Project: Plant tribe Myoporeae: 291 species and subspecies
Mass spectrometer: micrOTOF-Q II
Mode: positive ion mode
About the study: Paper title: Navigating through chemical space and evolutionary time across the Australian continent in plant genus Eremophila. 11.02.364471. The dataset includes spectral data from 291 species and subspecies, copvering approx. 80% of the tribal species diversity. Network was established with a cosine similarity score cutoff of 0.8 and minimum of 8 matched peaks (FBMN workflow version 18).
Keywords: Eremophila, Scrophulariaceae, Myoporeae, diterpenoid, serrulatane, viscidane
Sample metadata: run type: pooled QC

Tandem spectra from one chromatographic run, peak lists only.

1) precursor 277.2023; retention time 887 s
++++ (over 60%): [93.0698]
+++ (25 to 60%): [79.0533, 81.0698, 91.0520, 107.0855, 121.1000]
++ (5 to 25%): [67.0529, 69.0700, 77.0378, 83.0858, 85.0608, 92.0623, 95.0860, 105.0418, 105.0722, 109.0980, 119.0833, 123.1169, 133.1000, 135.1155, 136.1233, 139.1071]

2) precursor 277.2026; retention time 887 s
++++ (over 60%): [79.0548, 93.0700]
+++ (25 to 60%): [81.0697, 95.0863, 107.0852, 121.1017]
++ (5 to 25%): [67.0537, 69.0732, 77.0372, 82.0707, 83.0867, 91.0559, 105.0697, 109.1022, 119.0833, 131.0900, 133.1014, 133.1466, 135.1184, 149.1343]
+ (up to 5%): [80.0547, 136.1315]

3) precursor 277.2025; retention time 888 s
++++ (over 60%): [79.0536, 93.0709]
+++ (25 to 60%): [81.0706, 91.0527, 95.0865, 107.0850, 121.0996, 135.1179]
++ (5 to 25%): [67.0559, 69.0690, 77.0376, 80.0550, 83.0843, 94.0727, 105.0691, 109.1034, 119.0853, 131.0852, 133.1076, 147.1118, 149.1272, 161.1312]

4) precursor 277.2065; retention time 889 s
++++ (over 60%): [79.0537, 93.0704]
+++ (25 to 60%): [81.0688, 91.0549, 107.0865, 121.1051]
++ (5 to 25%): [67.0532, 69.0691, 77.0381, 83.0846, 95.0835, 105.0703, 109.1042, 119.0857, 122.1050, 133.1039, 135.1169, 147.1187, 149.1786, 217.1393]
+ (up to 5%): [136.1157, 145.0998]

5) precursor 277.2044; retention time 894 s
++++ (over 60%): [93.0694]
+++ (25 to 60%): [79.0524, 107.0850, 121.0996]
++ (5 to 25%): [65.0389, 67.0556, 77.0382, 80.0581, 81.0680, 83.0822, 91.0559, 94.0760, 95.0850, 105.0697, 108.0892, 109.1058, 119.0851, 122.1052, 135.1149, 135.1425, 179.1905, 217.1528]

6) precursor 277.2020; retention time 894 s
++++ (over 60%): [79.0545, 93.0704]
+++ (25 to 60%): [81.0692, 91.0536, 107.0854, 121.1024]
++ (5 to 25%): [67.0556, 69.0696, 77.0367, 94.0730, 95.0498, 95.0854, 97.0285, 105.0691, 109.1023, 111.1327, 119.0858, 133.1013, 135.1170, 145.0990, 147.1182, 157.0993]

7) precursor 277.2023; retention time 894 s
++++ (over 60%): [79.0538, 93.0699]
+++ (25 to 60%): [107.0867, 121.1012, 135.1166]
++ (5 to 25%): [67.0537, 69.0732, 77.0387, 80.0583, 81.0672, 83.0869, 91.0553, 94.0734, 95.0846, 105.0714, 109.0999, 119.0860, 122.0990, 136.1209, 147.1167, 149.1275]
+ (up to 5%): [97.1030]

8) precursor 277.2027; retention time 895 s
++++ (over 60%): [79.0532, 93.0703]
+++ (25 to 60%): [67.0538, 81.0702, 91.0536, 95.0861, 107.0858, 121.0998, 135.1140]
++ (5 to 25%): [68.0567, 69.0694, 73.0634, 85.0688, 94.0733, 97.0668, 105.0702, 109.1023, 119.0871, 122.1049, 147.1160, 149.1285, 161.1256]

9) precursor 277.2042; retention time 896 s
++++ (over 60%): [93.0690]
+++ (25 to 60%): [79.0542, 81.0696, 107.0875, 121.1008]
++ (5 to 25%): [67.0544, 69.0691, 77.0395, 91.0548, 92.0554, 95.0850, 105.0691, 108.0954, 109.1007, 133.0991, 135.1156, 147.1184, 149.1322]
+ (up to 5%): [80.0558, 83.0926, 94.0743, 175.1447]

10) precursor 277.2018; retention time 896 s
++++ (over 60%): [79.0540, 93.0707]
+++ (25 to 60%): [81.0687, 91.0536, 95.0864, 107.0848]
++ (5 to 25%): [67.0558, 69.0678, 71.0498, 77.0399, 80.0565, 82.0763, 83.0870, 92.0655, 94.0735, 105.0701, 109.1017, 121.0978, 133.1007, 135.1172, 149.1324]
+ (up to 5%): [122.0959]

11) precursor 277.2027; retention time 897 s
++++ (over 60%): [79.0547, 93.0700]
+++ (25 to 60%): [81.0698, 107.0843, 121.1028, 135.1155]
++ (5 to 25%): [67.0542, 69.0695, 77.0405, 91.0540, 94.0736, 95.0849, 97.0612, 97.1003, 105.0730, 108.0965, 109.0998, 133.1038, 136.1156, 147.1143, 149.1349]
+ (up to 5%): [80.0591]

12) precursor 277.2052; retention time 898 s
++++ (over 60%): [79.0547, 93.0695]
++ (5 to 25%): [67.0565, 69.0700, 77.0367, 80.0589, 81.0713, 91.0551, 95.0850, 97.0634, 105.0668, 107.0850, 109.1003, 119.0864, 121.1020, 129.0712, 133.0985, 135.1191, 207.1225]
+ (up to 5%): [145.1043, 149.1258, 160.1338]

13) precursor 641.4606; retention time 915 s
++++ (over 60%): [303.2313]
+++ (25 to 60%): [257.2264]
++ (5 to 25%): [121.1021, 123.1160, 147.1147, 149.1335, 201.1604, 258.2291, 275.2320, 285.2189, 304.2332]
+ (up to 5%): [109.1025, 153.0900, 159.1170, 161.1293, 163.1470, 173.1321, 207.1383, 247.1748, 259.2450, 267.2046, 286.2262]

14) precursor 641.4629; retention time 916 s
++++ (over 60%): [257.2252, 303.2318]
++ (5 to 25%): [121.1010, 147.1167, 159.1158, 161.1317, 201.1633, 247.1700, 258.2278, 275.2364, 285.2203, 304.2346]
+ (up to 5%): [81.0694, 95.0852, 107.0853, 109.1028, 187.1471, 193.1175, 286.2273, 305.2381]

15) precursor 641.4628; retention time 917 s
++++ (over 60%): [257.2261, 303.2312]
++ (5 to 25%): [147.1162, 161.1323, 201.1615, 247.1706, 258.2279, 285.2191, 304.2339]
+ (up to 5%): [81.0701, 95.0852, 109.1009, 121.1005, 123.1167, 149.1327, 159.1175, 275.2363]

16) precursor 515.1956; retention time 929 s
++++ (over 60%): [283.0598]
++ (5 to 25%): [255.0934, 284.0617, 285.0775, 335.1218, 410.2858]

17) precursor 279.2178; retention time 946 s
++++ (over 60%): [67.0539, 81.0704, 95.0863]
++ (5 to 25%): [65.0389, 69.0695, 79.0544, 82.0726, 91.0508, 93.0691, 96.0888, 105.0650, 107.0872, 109.1018, 119.0839, 121.1028, 123.1199, 137.1318, 149.1367, 170.1141, 199.1085]
+ (up to 5%): [71.0496, 97.0338]

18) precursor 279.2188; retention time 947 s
++++ (over 60%): [67.0543, 81.0698, 95.0849]
+++ (25 to 60%): [109.0993]
++ (5 to 25%): [68.0603, 79.0550, 83.0827, 91.0520, 93.0696, 96.0903, 107.0876, 120.0901, 121.1003, 123.1142, 137.1294, 147.0847, 149.1000, 209.1505]
+ (up to 5%): [107.1179, 123.0783, 131.0826, 135.1174]

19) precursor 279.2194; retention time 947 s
++++ (over 60%): [67.0542, 81.0701, 95.0872]
++ (5 to 25%): [68.0571, 69.0680, 79.0552, 82.0734, 93.0704, 105.0670, 107.0872, 109.1021, 123.1152, 135.1161, 137.1341, 173.1327]
+ (up to 5%): [65.0422, 96.0887, 119.0925, 122.1051, 131.0863, 145.0969, 147.0802]

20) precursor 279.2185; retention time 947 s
++++ (over 60%): [67.0540, 81.0694, 95.0858]
++ (5 to 25%): [68.0553, 69.0725, 79.0535, 91.0534, 93.0706, 109.1045, 121.1020, 123.1155, 135.1163]
+ (up to 5%): [83.0866, 105.0675, 107.0864, 111.0810, 119.0897, 137.1405, 171.1163, 185.0898, 187.1576, 230.0981]

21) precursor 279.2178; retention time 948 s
++++ (over 60%): [67.0538, 81.0699, 95.0850]
++ (5 to 25%): [68.0575, 69.0707, 79.0540, 91.0539, 93.0684, 96.0897, 97.0636, 105.0777, 107.0860, 109.1009, 121.1011, 123.1160, 135.1171, 137.1333, 173.1318]
+ (up to 5%): [97.1009, 125.0957, 132.0905, 149.1346]

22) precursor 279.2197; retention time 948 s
++++ (over 60%): [67.0536, 81.0707, 95.0858]
++ (5 to 25%): [79.0558, 82.0741, 83.0857, 91.0522, 93.0688, 96.0944, 105.0679, 107.0850, 109.1032, 121.1007, 123.1131, 131.0935, 135.1199, 137.1314, 149.1283, 159.1184, 163.1516, 169.1190]
+ (up to 5%): [110.1076]

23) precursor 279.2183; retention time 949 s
++++ (over 60%): [67.0546, 81.0698, 95.0855]
+++ (25 to 60%): [109.1034]
++ (5 to 25%): [65.0376, 69.0684, 79.0539, 81.1045, 82.0724, 93.0705, 96.0890, 105.0664, 107.0836, 110.1053, 121.1045, 123.0788, 123.1149, 131.0979, 137.1304, 145.1057, 149.1302, 151.1463]

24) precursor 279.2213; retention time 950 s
++++ (over 60%): [67.0545, 81.0704, 95.0864]
++ (5 to 25%): [71.0490, 79.0535, 80.0602, 91.0561, 93.0690, 105.0716, 107.0823, 109.0609, 109.1031, 121.1011, 123.1182, 131.0823, 133.0701, 133.1025, 135.1137, 136.0741, 164.1802, 173.1318, 245.1186]

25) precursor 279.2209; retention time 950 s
++++ (over 60%): [67.0535, 81.0693, 95.0863]
+++ (25 to 60%): [109.1011]
++ (5 to 25%): [69.0694, 79.0518, 85.0733, 91.0527, 93.0709, 96.0908, 99.0765, 107.0860, 111.0410, 111.0826, 121.1036, 123.1224, 135.1234, 137.1269, 147.1184, 159.1142, 173.1398, 246.1740]

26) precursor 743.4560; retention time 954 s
++++ (over 60%): [303.2350]
+++ (25 to 60%): [319.2234, 405.2156]
++ (5 to 25%): [109.0706, 109.0986, 137.1015, 173.1301, 185.1269, 267.2090, 285.2218, 288.2323, 300.1912, 301.2141, 304.2332, 304.2869, 320.2282, 333.2261, 406.2274, 407.2475, 603.4696, 725.4383, 726.4364]

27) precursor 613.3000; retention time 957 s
++++ (over 60%): [131.0493]
+++ (25 to 60%): [163.0383, 257.2327, 285.2288, 311.0919]
++ (5 to 25%): [97.0645, 109.1001, 132.0551, 135.0462, 147.1160, 159.1183, 161.1310, 164.0353, 181.0423, 201.1676, 229.1894, 267.2146, 286.2222, 293.0760, 311.1696, 312.0899, 380.1989]

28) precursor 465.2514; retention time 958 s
++++ (over 60%): [163.0383]
++ (5 to 25%): [67.0642, 79.0520, 81.0688, 95.0864, 106.0801, 107.0490, 109.0979, 117.0772, 134.1086, 135.0437, 149.1548, 150.1571, 159.1267, 164.0448, 176.0622, 235.1577, 255.1558, 257.2194, 285.2223, 378.1707]

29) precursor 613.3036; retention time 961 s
++++ (over 60%): [131.0498]
+++ (25 to 60%): [163.0406, 201.1614, 257.2297, 285.2233, 311.0927]
++ (5 to 25%): [81.0647, 135.0418, 147.1255, 157.0916, 163.1378, 164.0389, 203.1848, 229.1542, 229.1892, 243.2103, 267.1989, 286.2157, 293.0886, 294.1112, 312.0905, 447.2346]

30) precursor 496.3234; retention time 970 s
++++ (over 60%): [184.0733]
+++ (25 to 60%): [104.1074]
++ (5 to 25%): [86.0952, 185.0777, 313.2750, 364.2607, 478.3262, 478.3908]

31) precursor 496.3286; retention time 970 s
++++ (over 60%): [104.1067, 184.0736]
+++ (25 to 60%): [496.3334]
++ (5 to 25%): [478.3387]
+ (up to 5%): [161.1277]

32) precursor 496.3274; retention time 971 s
++++ (over 60%): [104.1067, 184.0742]
++ (5 to 25%): [185.0753, 258.1257, 269.6979, 313.2721, 478.3254]

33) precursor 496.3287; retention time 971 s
++++ (over 60%): [104.1054, 184.0732]
++ (5 to 25%): [105.1087, 245.1367]
+ (up to 5%): [117.0888, 189.1145, 461.1750, 478.3157]

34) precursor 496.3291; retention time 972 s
++++ (over 60%): [104.1070, 184.0744]
+++ (25 to 60%): [496.3365]
++ (5 to 25%): [86.0951, 123.0830, 313.2557, 478.3323]
+ (up to 5%): [105.1094, 185.0796, 297.1661, 445.3267, 480.3703]

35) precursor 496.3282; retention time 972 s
++++ (over 60%): [104.1076, 184.0723]
++ (5 to 25%): [86.0937, 105.1104, 111.1216, 185.0785, 313.2743, 313.3286, 478.2879, 478.3328, 479.2726]

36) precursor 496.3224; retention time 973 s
++++ (over 60%): [104.1072, 184.0755]
++ (5 to 25%): [258.1094, 269.1710, 357.2001, 417.3518, 478.3404]

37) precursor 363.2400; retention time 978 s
++++ (over 60%): [81.0698]
+++ (25 to 60%): [69.0685, 83.0849, 93.0707, 95.0859, 107.0848, 109.0660, 109.0984, 121.1005, 123.1169, 133.1004, 135.1174, 137.0948, 159.1161, 161.1354, 201.1635, 303.2315]
++ (5 to 25%): [69.0331, 79.0533, 105.0710, 147.1209, 163.1466]

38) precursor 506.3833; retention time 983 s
++++ (over 60%): [177.1166, 300.1864, 466.2754]

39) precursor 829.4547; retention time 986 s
++++ (over 60%): [303.2323]
++ (5 to 25%): [135.1140, 179.1321, 201.1897, 257.2232, 267.2259, 275.2293, 285.2260, 301.2128, 304.2327, 405.2248, 409.3400, 439.4802, 491.2275, 492.2151, 810.5964]
+ (up to 5%): [81.0697]

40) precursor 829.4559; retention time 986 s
++++ (over 60%): [303.2319]
+++ (25 to 60%): [304.2362]
++ (5 to 25%): [241.1944, 267.2137, 285.2217, 301.2141, 405.2075, 491.2241]
+ (up to 5%): [107.0904, 109.0978, 133.0975, 147.1375, 161.1425, 203.1406, 257.2183, 267.2755, 275.2453, 286.2298, 301.3231, 302.2192, 319.2206, 492.2291]

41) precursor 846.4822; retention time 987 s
++++ (over 60%): [303.2299]
+++ (25 to 60%): [304.2307]
++ (5 to 25%): [177.1787, 209.1126, 217.1714, 285.2198, 301.2133, 304.2751, 405.2224, 406.2293, 423.2266, 491.2305, 492.2247, 509.2252, 527.2594, 811.4510, 829.4940, 830.4701, 831.4894, 846.4923]
+ (up to 5%): [163.1130, 407.2320]

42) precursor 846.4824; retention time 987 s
++++ (over 60%): [303.2311]
+++ (25 to 60%): [304.2317]
++ (5 to 25%): [107.0796, 132.0843, 151.1436, 283.2472, 301.2170, 305.3015, 319.2237, 405.2271, 406.2170, 406.2749, 491.2238, 492.2341, 509.2238, 509.2836, 527.2673, 811.4736, 829.4659, 830.4578]
+ (up to 5%): [285.2194, 301.3101]

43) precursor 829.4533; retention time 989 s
++++ (over 60%): [303.2321]
++ (5 to 25%): [267.2143, 285.2208, 301.2162, 304.2372, 305.2344, 491.2480]
+ (up to 5%): [107.0825, 134.1133, 161.1329, 259.2009, 268.2017, 302.2244, 405.2311, 408.4291]

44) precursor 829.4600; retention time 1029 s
++++ (over 60%): [301.2116, 303.2321]
+++ (25 to 60%): [387.2204]
++ (5 to 25%): [111.0905, 137.0973, 161.1276, 201.1631, 267.2072, 283.2041, 283.2731, 285.2249, 302.2285, 304.2362, 317.2037, 319.2276, 357.2398, 405.2234, 406.2314, 667.4496, 725.4431, 725.5071, 726.4819]

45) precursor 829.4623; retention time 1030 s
++++ (over 60%): [301.2140, 303.2285]
++ (5 to 25%): [121.1021, 149.0963, 161.1456, 217.1329, 227.2083, 241.2072, 255.2020, 265.1901, 267.2133, 283.2057, 285.2154, 302.2247, 304.2313, 319.2321, 387.2042, 405.2195, 405.2643, 407.2487, 491.2323]
+ (up to 5%): [591.3386]

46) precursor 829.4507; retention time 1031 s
++++ (over 60%): [301.2134, 303.2305]
++ (5 to 25%): [149.1296, 161.1314, 229.1941, 267.2069, 267.2425, 283.2050, 285.2236, 302.2145, 304.2331, 319.2239, 387.2134, 405.2281, 407.2338, 491.2417, 725.4496]
+ (up to 5%): [121.0996, 160.1245, 304.2935, 387.2972, 707.4498]

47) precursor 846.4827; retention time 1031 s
++++ (over 60%): [301.2143, 303.2318]
++ (5 to 25%): [135.1339, 283.1906, 283.2461, 284.2159, 286.2216, 302.2067, 304.2360, 387.2208, 405.2227, 407.2406, 423.2639, 491.2246, 527.2534, 707.4676, 725.4590, 726.4703, 727.4841, 813.4257, 829.4763, 830.4825]

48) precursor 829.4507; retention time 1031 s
++++ (over 60%): [301.2171, 303.2326]
++ (5 to 25%): [259.2007, 267.2090, 283.2088, 285.2227, 302.2197, 304.2385, 319.2246, 387.2133, 405.2195]
+ (up to 5%): [107.0960, 119.1048, 163.1506, 187.1465, 227.1709, 267.2634, 286.2239, 407.2391, 492.2304, 707.4272, 726.4753]

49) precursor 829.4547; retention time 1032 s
++++ (over 60%): [303.2300]
+++ (25 to 60%): [301.2148]
++ (5 to 25%): [265.1927, 267.2080, 283.2059, 285.2210, 302.2151, 304.2334, 319.2287, 387.2238, 405.2293, 407.2569, 491.2376, 725.4557]
+ (up to 5%): [173.1239, 179.1503, 233.1478, 245.1417, 286.2280, 491.3152, 726.4474, 811.4996]

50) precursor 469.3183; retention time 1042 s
++++ (over 60%): [423.3281]
+++ (25 to 60%): [233.1500, 235.1701]
++ (5 to 25%): [107.1063, 111.0769, 121.1036, 133.1028, 149.0919, 161.1316, 171.1208, 175.1472, 189.1644, 193.1574, 205.1612, 213.1465, 217.1702, 227.2169, 271.1967, 340.1431, 405.3462, 424.3245, 452.3021]

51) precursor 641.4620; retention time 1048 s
++++ (over 60%): [257.2254, 303.2311]
+++ (25 to 60%): [179.1062, 193.1233, 247.1679, 285.2195]
++ (5 to 25%): [95.0855, 109.1028, 111.1167, 123.1170, 139.0746, 149.0585, 165.0890, 191.1062, 201.1641, 207.1349, 219.1411, 229.1592, 233.1518, 258.2277, 286.2217, 304.2373]

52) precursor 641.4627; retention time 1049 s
++++ (over 60%): [257.2261, 303.2308]
+++ (25 to 60%): [179.1064, 193.1225, 247.1699, 285.2214]
++ (5 to 25%): [95.0844, 109.1006, 111.1171, 123.1147, 137.1331, 165.0876, 180.1092, 191.1035, 201.1614, 205.1224, 207.1383, 219.1384, 233.1539, 258.2276, 286.2222, 304.2353]

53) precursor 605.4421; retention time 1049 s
++++ (over 60%): [257.2234, 285.2199, 303.2302]
+++ (25 to 60%): [179.1076, 193.1232, 201.1635, 229.1581, 258.2278]
++ (5 to 25%): [109.0999, 145.1024, 149.0595, 149.1268, 161.0957, 177.0949, 187.1456, 191.1064, 205.1232, 219.1459, 247.1732, 267.2113, 286.2216, 304.2295]

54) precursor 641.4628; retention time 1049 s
++++ (over 60%): [257.2258, 303.2307]
+++ (25 to 60%): [179.1070, 193.1226, 285.2222]
++ (5 to 25%): [95.0864, 109.1032, 111.1179, 123.1160, 133.1003, 137.1325, 165.0907, 201.1673, 205.1243, 207.1372, 219.1395, 229.1568, 233.1517, 247.1684, 258.2301, 286.2220, 304.2336]

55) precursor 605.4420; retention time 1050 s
++++ (over 60%): [257.2258]
+++ (25 to 60%): [179.1068, 193.1236, 201.1622, 247.1703, 285.2189, 303.2310]
++ (5 to 25%): [95.0855, 109.1032, 123.1166, 149.0645, 165.0905, 187.1488, 191.1050, 207.1329, 219.1367, 229.1521, 233.1570, 258.2278, 267.2162, 286.2227, 304.2293]

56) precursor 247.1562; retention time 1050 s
++++ (over 60%): [201.1659]
+++ (25 to 60%): [105.0702, 107.0848, 119.0865, 145.1023, 159.1172]
++ (5 to 25%): [69.0683, 79.0536, 81.0701, 91.0536, 93.0663, 95.0847, 108.0886, 109.1023, 121.1054, 131.0851, 133.1024, 146.1078, 147.1092, 151.0778, 173.1339, 202.1713]

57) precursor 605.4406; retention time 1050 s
++++ (over 60%): [257.2263, 303.2280]
+++ (25 to 60%): [179.1069, 193.1227, 201.1610, 247.1663, 258.2262, 285.2211]
++ (5 to 25%): [81.0687, 95.0844, 109.1034, 123.1199, 133.1036, 137.1304, 149.0595, 177.0947, 187.1483, 219.1403, 229.1567, 233.1532, 304.2314, 569.4350]

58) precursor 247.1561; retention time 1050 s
++++ (over 60%): [201.1630]
+++ (25 to 60%): [91.0544, 93.0705, 105.0685, 107.0866, 145.1003]
++ (5 to 25%): [67.0587, 81.0717, 83.0923, 95.0863, 109.0993, 119.0856, 121.0997, 131.0872, 133.1001, 159.1156, 161.1344, 173.1268, 173.1551, 177.0859, 202.1667, 229.1559]

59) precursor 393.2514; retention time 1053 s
++++ (over 60%): [81.0697, 95.0840, 107.0845, 109.1014, 121.0996]
+++ (25 to 60%): [93.0686, 119.0826, 123.1173, 135.1184, 147.1197, 149.1320, 161.1334, 175.1462, 201.1606, 376.2549]
++ (5 to 25%): [67.0524, 79.0527, 105.0705, 133.1023, 145.0994, 187.1479, 215.1810]

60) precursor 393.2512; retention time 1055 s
++++ (over 60%): [81.0693, 95.0859, 107.0854, 109.1005, 121.1023, 123.1162]
+++ (25 to 60%): [93.0698, 105.0694, 119.0856, 133.1006, 135.1164, 147.1180, 149.1321, 161.1325, 163.1497, 215.1796, 376.2620]
++ (5 to 25%): [79.0536, 159.1166, 175.1496, 187.1453, 271.2411]

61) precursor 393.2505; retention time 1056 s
++++ (over 60%): [81.0699, 95.0854, 107.0844, 109.1006, 121.1011]
+++ (25 to 60%): [93.0704, 105.0697, 119.0854, 123.1169, 133.1006, 135.1170, 147.1185, 149.1322, 161.1336, 163.1487, 175.1464, 271.2386]
++ (5 to 25%): [83.0869, 145.1009, 159.1165, 201.1594, 215.1777]

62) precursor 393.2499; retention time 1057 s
++++ (over 60%): [95.0848, 109.1007]
+++ (25 to 60%): [81.0697, 93.0696, 107.0853, 121.1006, 123.1168, 133.1001, 135.1157, 147.1165, 149.1335, 161.1333, 175.1452]
++ (5 to 25%): [105.0688, 119.0847, 145.1010, 159.1140, 163.1472, 173.1319, 201.1632, 215.1790, 271.2435]

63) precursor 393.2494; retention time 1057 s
++++ (over 60%): [81.0697, 95.0850, 109.1008, 121.1016]
+++ (25 to 60%): [93.0690, 105.0697, 107.0862, 119.0849, 123.1164, 135.1167, 147.1165, 149.1319, 161.1344]
++ (5 to 25%): [133.1001, 137.1339, 145.1008, 163.1487, 173.1324, 175.1486, 201.1662, 215.1807, 271.2415]
